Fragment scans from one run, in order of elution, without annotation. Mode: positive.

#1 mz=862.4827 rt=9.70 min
263.1656 100
326.2031 49
372.1920 37
600.3282 27
169.1503 26
471.2715 26
264.1707 20
443.2748 19
197.1486 19
327.2068 10
166.1017 9
472.2760 8
373.1983 8
444.2803 7
392.2266 7
588.3684 7
209.1120 6
374.2122 6
181.1161 6
298.2051 6
589.3618 6
601.3352 5
423.2646 5
170.1541 4
602.3336 3
344.1935 3
570.3471 3
445.2784 2

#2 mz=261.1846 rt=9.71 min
120.0917 100
188.1624 56
216.1604 14
113.0469 13
233.1893 9
171.1300 7
129.0811 6
159.1160 6
189.1604 6
170.1158 5
114.0532 5
132.0938 5
114.0987 4
158.1357 4
170.1358 4
145.1000 4
121.0911 4
103.0642 3
115.1060 3
130.0651 3
159.1439 3
160.1565 3
148.0878 3
226.0674 3
146.1124 3
214.2317 3
158.9885 3
120.0595 3

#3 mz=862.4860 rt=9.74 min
263.1629 100
372.1913 47
326.2067 47
443.2709 35
471.2646 34
169.1485 28
600.3260 19
588.3553 17
472.2686 17
264.1671 16
327.2078 16
197.1495 15
136.0744 12
373.1957 9
198.1475 9
166.1017 9
602.3344 9
374.2104 9
245.2094 9
398.2152 9
589.3721 9
426.1272 8
862.4922 8
217.1481 7
337.0829 7
358.2107 7
580.2697 7
581.3227 7

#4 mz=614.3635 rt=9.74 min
197.1448 100
243.1560 58
241.1019 51
259.1192 50
354.2010 39
225.1411 32
102.0638 22
355.1964 16
260.1226 15
261.1710 14
372.2153 13
136.0747 13
326.1976 12
213.1068 11
198.1439 10
132.1149 10
231.1296 10
412.2149 10
308.2010 10
173.1116 8
242.1091 8
483.2484 8
244.1575 8
130.0610 7
245.1110 7
168.0864 7
141.0785 7
196.0892 7

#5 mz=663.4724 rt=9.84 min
229.1770 100
322.2079 32
183.1672 22
230.1815 14
435.2985 6
407.3023 5
239.1633 5
323.2071 5
439.3360 4
440.3351 4
197.1469 4
169.1174 3
211.1666 3
231.1826 3
408.2954 2
287.1235 2
225.1466 2
294.2194 2

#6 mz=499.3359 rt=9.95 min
499.3381 100
177.0527 15
192.0479 13
194.0662 12
231.0645 10
131.0544 7
195.0453 7
424.1321 6
298.0843 6
269.1569 5
105.9859 5
109.0417 5
229.1725 5
116.0448 5
120.0241 5
202.0965 5
187.1342 4
195.1130 4
205.0718 4
265.0498 4
244.1453 4
424.2122 4
166.1100 4
237.1136 4
207.0824 4
222.0693 4
189.1135 4
246.2033 4

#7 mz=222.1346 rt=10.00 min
120.0918 100
103.0645 37
121.0944 20
207.0530 16
191.0179 12
128.9715 11
210.0310 11
209.0289 10
181.1131 10
122.1013 9
209.0051 9
123.0884 9
151.0367 8
162.0684 8
169.0573 8
104.0674 7
125.1101 7
144.0800 7
161.1234 7
146.1189 7

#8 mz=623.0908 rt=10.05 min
623.0909 100
540.0574 84
478.0340 36
558.0707 33
394.0078 24
476.0397 22
456.0294 18
414.0139 15
331.9854 14
416.0102 13
541.0625 11
351.9913 10
289.9711 7
458.0252 5
353.9883 5
479.0327 5
374.0007 5
309.9792 4
333.9797 4
291.9676 4
287.9740 4
416.9979 4
126.0035 4

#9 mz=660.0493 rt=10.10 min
330.0912 100
136.0764 41
459.1496 11
658.2977 10
386.1311 10
331.1036 10
326.1750 9
453.3113 9
353.1197 8
199.0793 8
263.1663 7
341.1223 7
622.9686 7
624.3526 7
237.1620 7
271.1548 7
328.1899 7
339.1897 7
625.3202 7
657.3795 7
254.0929 7
299.1311 7
335.0577 7
459.3046 7
363.0645 7
608.3668 7
198.1342 7
357.2199 7

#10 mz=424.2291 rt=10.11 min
120.0915 100
231.1326 42
166.1031 18
186.1113 6
130.0612 6
131.0554 5
136.0762 5
230.1295 5
121.0946 5
103.0559 5
111.0514 4
164.0999 4
229.1599 4
422.3244 4
218.0697 4
360.2929 4
146.0938 4
142.0786 4
196.1089 4
336.1526 4
187.1250 4
310.1470 4
112.0476 4
380.2203 4
236.1805 4
133.0409 4
233.0964 3
212.1533 3

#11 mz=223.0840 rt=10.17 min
207.0495 100
137.0837 93
209.0309 91
208.0531 56
191.0229 48
196.9966 37
169.0553 36
165.0862 34
179.1420 31
178.0488 29
158.0789 26
211.0306 26
175.1187 25
149.1095 24
151.1366 24
109.0884 23
131.0913 23
148.1579 22
183.0928 22
119.0572 21
114.0623 21
125.0837 21
150.1189 21
151.1113 21
205.1544 21
159.0901 20
103.0690 19
180.1142 19

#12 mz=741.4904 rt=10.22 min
380.1942 100
283.1370 97
255.1363 67
381.2050 35
256.1374 27
417.1861 22
284.1334 20
493.2895 19
231.1915 15
603.5870 15
474.2714 14
294.1190 13
233.1646 12
302.1439 10
189.1481 10
307.2364 9
211.1673 9
368.2810 8
237.1357 8
245.1128 8
604.5752 8
644.2206 8
371.0187 8
105.0811 8
419.1325 8
330.0975 7
212.1301 7
249.1274 7

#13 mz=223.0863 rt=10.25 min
209.0302 100
207.0496 77
191.0222 74
208.0520 65
170.0494 36
130.0797 33
133.1031 32
182.1009 32
195.0186 32
118.0478 30
193.0144 28
197.9965 28
221.1160 25
124.0477 25
180.1030 25
151.1396 23
153.0279 22
175.0684 22
180.1709 22
211.0324 22
207.0977 21
176.0543 21
181.0965 21
149.1066 20
220.1161 20
192.0240 20
212.0106 20

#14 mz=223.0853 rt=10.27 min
191.0187 100
209.0345 89
207.0558 60
192.0190 53
196.9930 43
208.0552 22
151.1360 19
210.0378 16
179.1310 14
162.9803 13
176.0824 13
129.0570 13
136.1080 12
169.0577 12
211.0329 12
164.1207 12
147.0794 12
119.0954 11
176.0560 11
132.9814 11
171.0940 11
192.9994 10
119.0084 10
147.0203 10
151.0389 10
214.9666 10
125.0122 9
147.1013 9

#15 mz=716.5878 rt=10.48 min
575.5587 100
577.5758 68
576.5636 30
578.5748 15
353.2558 11
280.2906 10
149.1458 9
363.0062 8
308.3363 8
230.1197 6
103.1333 6
239.2587 6
481.2072 6
123.1322 6
235.0238 5
369.2593 5
121.1122 5
237.2474 5
111.1284 5
265.2820 5
445.2152 5
311.2802 4
409.1770 4
443.2759 4
579.5877 4
462.3462 4
697.0553 4
426.1529 4

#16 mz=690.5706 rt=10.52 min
549.5363 100
550.5416 36
237.2462 10
280.2899 7
239.2582 7
551.5440 6
311.2801 6
302.1360 4
436.3369 4
173.1088 3
221.0622 3
123.1279 3
312.3110 3
213.0865 3
291.1952 3
544.3640 3
109.1090 3
375.1869 3
153.0744 2
103.0499 2
294.1402 2
313.3134 2
468.2046 2
107.0975 2
352.1928 2
244.0483 2
181.0861 2
253.1123 2

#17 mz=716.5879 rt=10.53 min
575.5538 100
577.5738 50
576.5638 45
578.5733 16
280.2962 7
237.2438 6
333.2072 6
266.2855 6
239.2626 6
121.1087 6
122.1170 5
313.3131 5
265.2769 5
399.2506 5
163.1626 4
211.1379 4
575.6660 4
713.4048 4
374.2264 4
95.0933 4
306.2810 4
339.1147 4
186.1025 4
483.1715 3
423.1579 3
227.1270 3
576.4986 3
462.3512 3

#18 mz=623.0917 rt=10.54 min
623.0898 100
540.0565 84
478.0352 39
558.0694 28
394.0072 24
476.0392 18
456.0298 18
414.0170 15
541.0616 13
416.0098 12
331.9841 10
351.9951 8
621.4706 7
289.9691 6
479.0338 6
458.0199 5
374.0035 5
290.9543 5
291.9679 5
396.0095 5
353.9909 4
287.9760 4
412.0215 4
352.9756 4
329.9913 4

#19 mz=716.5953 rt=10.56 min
575.5558 100
577.5722 77
576.5576 36
578.5780 26
575.4956 11
313.2993 10
311.2829 9
121.1108 8
237.2412 8
280.2918 7
579.5865 7
265.2759 7
149.1453 7
308.3282 7
427.2219 6
713.5820 6
648.8024 6
387.1563 5
243.0447 5
284.1464 5
434.3223 5
363.0131 5
583.3323 5
107.0561 5
377.2770 5
95.0950 5
164.0278 5
139.1011 5

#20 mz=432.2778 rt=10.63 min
119.0971 100
135.0930 48
107.0963 18
120.1007 9
108.0994 6
430.3261 6
147.0792 5
136.0935 5
137.0851 5
177.1112 4
147.1361 4
121.1173 4
129.0676 4
245.1364 3
203.1291 3
254.1391 3
123.1328 3
170.1134 3
159.1351 3
217.1319 3
311.3174 3
113.0741 3
155.0858 3
388.2165 3
221.0595 3
135.1277 3
139.0867 3
157.1318 3

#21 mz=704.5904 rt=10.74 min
563.5559 100
564.5558 47
239.2644 11
294.3086 10
565.5557 8
231.1285 8
621.2418 8
317.1714 8
409.1491 8
313.2906 8
221.1476 7
273.1338 7
169.1513 7
197.0371 7
282.1398 7
386.2005 7
220.0368 7
391.2115 7
561.5471 7
701.1043 7
121.0777 7
270.2784 7
414.1560 6
421.3041 6
337.2089 6
315.1632 6
423.2052 6
174.0719 6

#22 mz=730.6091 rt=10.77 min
589.5733 100
590.5690 23
315.1565 16
121.1118 14
437.2268 13
251.2536 11
414.1628 10
591.5885 9
170.0759 9
381.3299 8
384.2492 7
430.1753 7
294.3006 7
564.5403 7
399.2370 7
340.1825 6
403.0166 6
509.2495 6
308.3247 6
169.1489 6
326.1749 6
313.1978 6
325.3104 6
436.1621 6
147.1255 6
281.1158 6
319.2468 5
356.1851 5

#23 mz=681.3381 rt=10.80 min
681.3380 100
591.3268 17
679.5233 10
592.3394 10
365.2445 7
635.3423 7
270.2751 7
115.0848 4
353.2601 4
636.3408 4
268.1499 4
201.1039 4
283.1553 4
510.2010 4
124.0837 4
229.1770 4
589.3099 4
313.3004 3
321.2703 3
545.3541 3
264.0844 3
273.9832 3
370.2320 3
592.3002 3
545.3098 3
664.8032 3
258.1671 3
320.2088 3

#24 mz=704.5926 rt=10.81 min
563.5590 100
564.5632 53
565.5558 14
233.2444 9
156.0836 8
99.0903 7
270.2686 7
437.2402 7
265.2107 6
327.2951 6
459.0707 6
315.1636 6
271.1611 6
109.1205 6
345.2001 6
184.0630 6
151.0514 6
369.2334 5
418.2600 5
152.1158 5
313.2948 5
95.0957 5
337.1563 5
359.2537 5
257.1738 5
395.2327 5
702.3044 5
339.3226 5

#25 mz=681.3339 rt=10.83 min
681.3419 100
591.3329 29
592.3406 19
545.3185 12
679.5494 9
351.2490 8
270.2694 7
197.1366 7
367.2424 7
635.2982 7
264.2776 6
249.1433 6
204.0808 6
292.1912 6
679.5140 6
173.1529 6
339.1442 6
678.5342 6
679.4315 6
115.0798 6
201.1505 6
284.2101 6
635.3475 6
353.2019 6
382.3073 6
480.2705 6
423.2762 5
320.1322 5

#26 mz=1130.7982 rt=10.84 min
567.3924 100
585.4040 57
698.4980 54
880.6222 46
568.3947 42
767.5277 34
881.6312 34
699.5009 26
486.3295 26
468.3175 22
785.5409 21
546.4029 19
985.6754 18
586.4089 18
385.2693 15
768.5353 15
986.6907 13
256.2153 10
898.6306 9
786.5414 8
882.6258 8
228.2151 8
469.3210 7
312.1830 7
383.2633 7
512.3227 6
987.6771 6
557.4066 6

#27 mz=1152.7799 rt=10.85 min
1152.7810 100
549.5401 3
567.3933 3
488.3538 2
930.3895 2
712.5259 2
585.3959 2
610.2332 2
908.6277 2
1060.3022 2
575.5598 2
701.3671 2
754.1635 2
529.7219 2
577.5744 2
164.9345 2
377.1456 2
569.2555 2
797.5572 2
825.5680 2
173.1349 2
344.2629 2
596.1258 2
416.2842 2
435.1837 2
546.3758 2
564.5596 2
596.4392 2

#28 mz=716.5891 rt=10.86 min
575.5579 100
577.5723 73
576.5635 44
578.5766 20
265.2747 12
149.1449 11
97.1106 8
280.2940 8
95.0952 7
311.2870 6
137.1432 6
308.3257 5
111.1259 5
237.2435 5
339.3192 5
313.3106 4
247.2641 4
670.5176 4
550.5253 3
281.1234 3
135.1294 3
239.2564 3
237.1275 3
165.1793 3
572.5416 3
713.5613 3
107.0975 3
164.0148 3

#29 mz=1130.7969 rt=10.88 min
698.5034 100
567.3955 92
585.4085 84
468.3183 49
880.6224 43
568.3934 42
767.5273 36
385.2671 33
699.5063 31
546.3996 29
486.3262 28
785.5404 26
595.4235 25
985.6765 25
256.2154 23
586.4171 21
383.2555 20
898.6389 19
768.5423 17
726.5311 16
881.6335 16
512.3121 15
496.3493 14
401.2804 12
680.4922 12
284.2510 12
228.2236 11
469.3186 11

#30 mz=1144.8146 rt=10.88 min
595.4264 100
726.5435 51
894.6287 48
613.4377 46
895.6395 40
596.4336 37
795.5710 34
496.3490 33
581.4045 33
908.6540 32
727.5283 28
712.5197 27
514.3601 24
799.5554 24
781.5366 21
814.5637 21
614.4544 20
909.6662 19
482.3259 19
284.2527 19
413.3010 18
912.6614 18
728.5412 17
910.6505 17
583.3970 16
532.4016 16
1128.7413 16
585.4259 16

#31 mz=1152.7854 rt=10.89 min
1152.7842 100
549.5384 20
712.5714 14
760.5728 9
488.3436 9
690.5886 8
111.0929 8
395.2123 7
626.4490 7
488.2633 7
555.9214 7
752.6128 7
312.2020 7
605.3917 7
551.5511 7
864.4681 6
183.0821 6
467.1747 6
363.1067 6
522.9799 6
566.2321 6
670.8638 6
673.9700 6
294.1822 6
575.5430 6
339.1126 6
612.3232 6
635.2227 6

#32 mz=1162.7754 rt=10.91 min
1160.7559 100
595.4301 62
613.4391 44
629.3818 39
726.5313 39
1162.7800 38
1142.7480 38
843.5671 36
714.5078 29
530.2990 26
1143.7439 25
596.4271 25
614.4409 22
813.5767 21
550.3386 21
496.3473 21
926.6230 19
744.4843 17
514.3625 17
814.5684 17
413.3051 17
324.2499 16
1031.6650 15
825.5583 14
927.6395 14
795.5609 13
796.5696 13
844.5533 13

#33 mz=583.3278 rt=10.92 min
583.3268 100
324.2426 52
173.1467 20
256.2499 19
558.0780 19
325.2490 19
226.1991 17
318.2051 15
132.1140 12
300.1890 12
277.1092 12
284.2527 12
213.1097 11
211.1526 11
98.0752 10
296.2180 10
208.1913 9
187.1240 9
278.0853 9
396.2529 9
357.1686 8
417.2221 8
201.1398 8
284.1445 8
322.2135 8
383.2677 8
484.3259 8
144.1102 8

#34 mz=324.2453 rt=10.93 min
324.2479 100
211.1507 27
209.1395 6
95.0974 4
135.0864 3
113.0404 3
212.1543 3
167.0611 3
146.0770 3
177.1840 3
174.0616 3
267.1050 3
322.1953 2
264.1343 2
162.1251 2
280.1684 2
308.3479 2
190.1108 2
230.2007 2
191.1245 2
207.0867 2
212.2594 2
255.1606 2
257.1215 2
280.1234 2
321.2377 2
163.1396 2
185.0993 2

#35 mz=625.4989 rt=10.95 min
324.2454 100
622.0878 67
623.0899 20
325.2475 17
540.0565 9
211.1502 7
478.0344 4
558.0697 4
541.0612 3
326.2467 3
331.9831 2
394.0070 2

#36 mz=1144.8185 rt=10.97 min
894.6319 100
712.5178 90
613.4399 88
595.4247 85
596.4371 54
496.3507 50
713.5148 50
514.3613 48
599.4221 44
781.5438 39
895.6333 36
799.5446 33
581.4117 33
999.6829 32
782.5486 31
532.3808 29
369.2498 24
569.4236 22
614.4481 20
582.4096 19
284.2552 19
614.4201 19
1144.8049 18
800.5642 17
714.5437 16
912.6597 16
714.5157 16
913.6771 15

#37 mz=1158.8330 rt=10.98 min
595.4503 100
726.5637 98
613.4615 77
908.6906 56
596.4487 52
614.4623 42
727.5580 40
909.6926 38
1013.7431 32
843.5925 32
795.5981 30
813.6030 27
413.3266 26
629.4125 23
514.3844 23
284.2559 22
748.5048 22
796.5944 21
1014.7394 21
926.7170 20
547.4187 20
814.6373 20
515.3832 18
496.3682 17
714.5450 17
530.3356 16
1143.8134 16
1142.7948 15

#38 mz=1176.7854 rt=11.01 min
613.4304 100
744.5504 62
926.6863 51
631.4421 48
614.4366 31
813.5846 25
745.5529 25
831.5889 24
927.6867 24
532.3566 21
1031.7561 21
632.4468 20
546.4395 19
514.3450 18
814.5869 12
928.6841 12
944.7061 12
832.6003 11
615.4362 11
431.2856 10
1032.7439 10
533.3641 9
401.3047 8
929.6937 8
746.5582 8
233.1864 8
945.7157 7
547.4449 7

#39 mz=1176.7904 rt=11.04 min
613.4325 100
631.4478 68
926.6815 58
744.5483 56
745.5552 41
813.5804 38
614.4349 29
831.6001 28
514.3488 28
927.6915 28
632.4508 22
1031.7543 21
546.4459 21
814.5864 21
532.3619 21
1032.7570 15
928.6876 14
944.7015 14
832.5990 13
302.2292 11
746.5485 11
547.4409 11
431.2959 10
515.3484 10
633.4463 9
615.4302 9
726.5219 8
945.7004 8

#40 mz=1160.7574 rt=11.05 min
595.4734 100
726.5867 72
908.7295 55
748.5226 51
613.4899 37
877.5864 37
795.6274 32
909.7313 31
1142.8403 27
727.5936 24
496.3884 24
596.4782 24
566.3780 23
614.4880 21
926.7412 19
813.6340 19
1013.7872 19
878.5837 19
1143.8461 19
514.3965 15
1014.7851 15
1096.8309 14
284.2702 14
749.5270 14
796.6362 13
532.4274 12
497.3912 12
413.3356 11

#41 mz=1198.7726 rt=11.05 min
1196.9032 100
1166.8853 93
595.4921 80
1167.8881 74
1189.8799 64
1032.7585 62
587.4226 56
532.4281 51
136.0956 47
926.7067 47
928.7218 47
201.0561 46
454.2797 46
801.4438 45
274.2420 44
785.4307 43
682.4448 42
813.6256 41
1110.7946 41
854.5038 40
299.1873 38
606.6619 38
712.5973 37
724.4528 37
548.3110 37
603.3593 37
277.1663 36
508.2974 36

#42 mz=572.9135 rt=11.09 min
256.2705 100
284.2693 63
219.1718 46
132.1245 33
201.1585 26
312.2090 22
496.3868 22
173.1572 21
213.1260 18
231.1362 12
159.1390 12
413.3437 12
330.2260 11
257.2729 11
383.2940 10
514.4120 10
202.1604 8
238.2576 8
314.2610 8
494.3394 8
296.2481 7
185.1208 6
300.1705 6
512.3599 6
497.3956 6
187.1446 6
401.3174 6
203.1380 6

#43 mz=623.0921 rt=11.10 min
540.1000 100
478.0717 33
558.1177 32
394.0412 29
476.0733 21
414.0489 16
416.0474 16
456.0678 14
541.0984 13
332.0100 13
352.0217 7
287.9966 6
354.0192 5
458.0673 5
289.9993 5
290.9811 5
330.0146 5
559.1185 5
249.0247 5
353.0098 5
350.0249 5

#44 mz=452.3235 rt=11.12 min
311.3134 100
312.3158 18
280.3113 13
155.0327 5
95.1053 4
107.1035 4
121.1240 4
281.3216 3
237.2644 2
128.0957 2
219.2504 2

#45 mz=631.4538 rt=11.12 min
256.2715 100
284.2704 59
219.1706 32
257.2743 27
213.1216 20
413.3326 19
330.2208 18
201.1551 16
185.1257 14
203.1345 14
284.2056 10
238.2558 9
613.4962 9
285.2701 8
167.1119 6
231.1431 6
468.3925 6
168.0943 6
312.2101 6
102.0735 5
348.2409 5
173.1557 4
266.2074 4
331.2298 4
344.2452 4
229.1579 4
243.1768 4
268.1797 4

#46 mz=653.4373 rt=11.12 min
554.4049 100
555.4109 33
492.3844 22
407.3240 18
453.3388 15
337.1644 14
508.3882 11
436.3201 11
510.3712 11
599.3524 9
536.3964 9
339.3114 8
355.2988 8
324.2003 8
197.1608 7
609.4393 7
337.3045 7
332.1587 7
352.0532 6
136.0696 6
142.0763 6
125.0452 6
165.1208 6
485.1359 6
386.1443 6
102.0783 6
369.2489 6
426.1540 6

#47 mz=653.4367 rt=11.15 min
554.4072 100
555.4055 53
453.3315 22
651.4642 19
319.2781 15
337.1663 15
408.3228 14
435.3333 14
591.4417 14
289.2292 14
307.1730 13
322.2841 12
335.2723 12
511.3656 12
337.2797 11
397.3461 10
365.3484 10
604.3909 10
404.2428 10
170.0750 10
426.2632 10
469.2205 9
454.3372 9
197.1544 9
298.1881 9
338.2869 9
183.0618 9
383.1910 9

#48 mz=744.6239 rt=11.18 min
603.6385 100
284.2713 70
256.2707 68
496.3911 53
604.6387 34
595.4686 33
413.3389 29
605.6473 27
596.4864 19
330.2204 18
285.2740 17
173.1573 16
213.1269 15
231.2092 14
308.3427 13
312.2147 10
247.2883 10
461.3444 9
201.1587 9
606.6527 9
294.2020 8
514.3925 8
265.2988 8
164.0336 7
183.1477 7
497.3887 7
121.1201 7
740.6560 7

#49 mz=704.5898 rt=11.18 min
563.6003 100
564.6041 30
565.6013 12
294.3252 7
566.5990 6
339.2910 6
251.2781 6
121.1248 6
702.4995 5
325.1970 5
149.1606 5
270.2949 5
469.3347 5
245.1541 5
407.3775 5
319.2080 5
241.1015 4
321.2742 4
377.3274 4
249.1841 4
225.1511 4
330.1086 4
354.1147 4
228.1424 4
324.3565 4
351.1647 4
360.3037 4
385.1562 4

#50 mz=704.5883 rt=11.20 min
563.6024 100
564.5941 18
565.6110 15
565.5681 13
549.5838 9
355.1284 8
295.3385 7
149.1571 7
151.1772 7
550.5924 6
223.1027 6
95.1012 6
96.1078 6
562.6002 6
270.2928 6
283.0567 6
561.5997 5
319.2744 5
325.3253 5
137.1547 5
223.1284 5
239.2733 5
468.4530 5
313.3221 4
566.6172 4
435.2646 4
282.3323 4
381.2331 4

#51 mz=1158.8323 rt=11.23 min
595.4730 100
726.5925 69
613.4884 65
908.7299 58
909.7321 36
596.4758 35
795.6248 34
727.5947 30
496.3892 27
1013.7901 27
813.6381 26
614.4897 22
514.4016 20
796.6252 17
546.4457 17
1014.7919 17
284.2710 16
926.7411 13
413.3365 12
814.6445 11
910.7314 11
383.2959 9
515.4042 9
497.3901 8
927.7495 7
728.5971 6
708.5748 6
597.4764 6

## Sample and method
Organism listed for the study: Colostethus panamansis
Instrument: maXis
Study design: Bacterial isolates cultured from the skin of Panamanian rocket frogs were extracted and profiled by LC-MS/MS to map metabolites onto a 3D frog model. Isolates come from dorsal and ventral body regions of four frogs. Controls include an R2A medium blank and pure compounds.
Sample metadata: extract: ethyl acetate; setting: dorsal skin; medium: R2A broth
Project: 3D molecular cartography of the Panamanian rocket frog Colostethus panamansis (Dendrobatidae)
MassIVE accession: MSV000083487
